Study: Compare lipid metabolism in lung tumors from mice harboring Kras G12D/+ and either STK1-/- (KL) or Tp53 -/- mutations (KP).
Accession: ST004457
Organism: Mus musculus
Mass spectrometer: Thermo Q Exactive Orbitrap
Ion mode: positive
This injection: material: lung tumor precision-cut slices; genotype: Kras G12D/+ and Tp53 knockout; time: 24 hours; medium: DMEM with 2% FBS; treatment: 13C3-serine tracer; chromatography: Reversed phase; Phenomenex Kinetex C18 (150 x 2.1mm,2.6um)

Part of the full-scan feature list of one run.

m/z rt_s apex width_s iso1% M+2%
852.703 631 7.0e5 19 52 25
594.449 631 7.9e5 6 32 -
876.559 632 5.5e6 5 48 14
900.559 632 5.4e6 7 - -
859.532 632 4.5e6 6 - -
884.540 632 3.2e6 6 - -
881.515 632 1.4e6 5 44 -
905.514 632 9.0e5 7 48 -
695.502 632 8.4e5 4 50 -
776.579 633 2.2e6 5 41 13
678.507 633 2.0e6 5 45 -
717.467 633 4.7e6 5 36 10
1411.945 633 9.9e5 4 88 40
1389.963 634 8.6e5 4 77 42
790.559 634 8.4e5 5 - -
860.541 634 4.2e6 5 46 -
786.527 634 3.3e6 5 44 -
680.522 634 2.5e6 5 39 -
671.503 634 2.3e6 5 54 13
623.385 634 1.5e6 5 42 -
827.522 634 1.2e6 8 45 -
769.500 635 2.0e6 7 55 -
844.518 635 1.1e6 8 - -
791.482 635 6.6e5 5 45 -
566.454 635 1.2e6 6 32 -
777.506 636 7.0e6 5 36 8
720.516 636 5.9e6 5 38 -
759.495 636 3.9e6 5 42 12
647.503 636 3.6e6 10 51 -
795.516 636 5.2e6 6 49 10
836.543 636 4.0e6 5 49 -
843.515 636 2.1e6 7 - -
817.498 636 2.1e6 6 54 -
819.517 636 1.9e6 5 50 -
831.498 636 1.4e6 6 41 -
812.543 637 6.9e6 6 51 -
826.543 637 3.7e6 6 42 10
561.487 637 1.3e6 6 40 -
841.498 637 6.2e5 5 58 -
809.516 637 5.1e6 6 45 14
754.509 637 7.3e5 4 - -
729.506 638 2.1e6 5 44 12
747.516 638 1.8e6 9 56 15
793.498 638 3.8e6 4 45 -
711.495 638 2.9e6 5 34 11
780.525 638 7.2e5 10 - -
764.543 638 6.7e5 5 44 -
700.490 639 6.5e6 6 37 9
926.574 639 2.1e6 7 55 25
698.472 640 7.6e5 5 - -
743.482 640 5.6e6 4 41 7
1513.992 640 8.2e5 3 77 69
759.457 640 6.9e5 5 49 -
1463.976 641 2.0e6 4 93 41
1492.009 641 9.0e5 5 99 69
715.921 641 8.9e5 6 41 -
854.538 642 6.8e6 5 49 14
920.769 642 6.6e6 37 66 31
608.464 642 6.3e6 6 34 6
778.522 642 2.6e6 15 - -
822.563 642 1.4e6 6 50 -
1396.984 642 8.2e5 4 75 -
882.754 642 8.2e5 36 - -
780.550 642 7.5e5 5 - -
1441.994 642 5.4e6 4 79 33
664.490 642 5.3e6 6 43 11
905.513 642 4.7e6 4 50 16
1604.025 642 3.0e6 4 91 51
1430.835 642 1.9e6 5 63 38
850.250 642 8.4e5 4 57 47
1621.051 642 7.2e5 2 73 54
1459.023 642 6.7e5 5 92 -
886.766 642 6.5e5 10 - -
838.558 643 4.9e6 11 57 18
785.510 643 4.8e6 5 47 -
821.532 643 4.5e6 7 48 14
1766.057 643 2.6e6 4 97 54
587.503 643 1.4e6 7 50 -
902.816 643 9.8e5 37 74 -
788.675 643 9.0e5 25 - -
716.422 643 7.2e5 4 50 -
750.506 643 4.2e6 5 35 -
569.218 643 9.9e5 6 - -
771.535 643 7.6e5 6 - -
776.542 643 7.4e5 5 - -
766.522 643 7.4e5 7 44 -
1542.023 643 6.6e5 7 88 49
627.291 643 6.4e5 6 - -
1556.026 644 1.7e6 4 94 41
802.595 644 8.0e5 14 - -
746.532 644 7.0e6 6 46 -
1742.057 644 3.3e6 5 109 73
1580.026 644 1.5e6 5 88 -
1759.083 644 8.1e5 5 95 50
885.764 644 7.2e5 27 - -
862.624 644 7.0e5 6 55 -
770.613 644 6.3e5 22 - -
1670.057 645 2.4e6 5 96 58
1721.068 645 1.3e6 6 41 -
770.532 645 1.3e6 10 - -
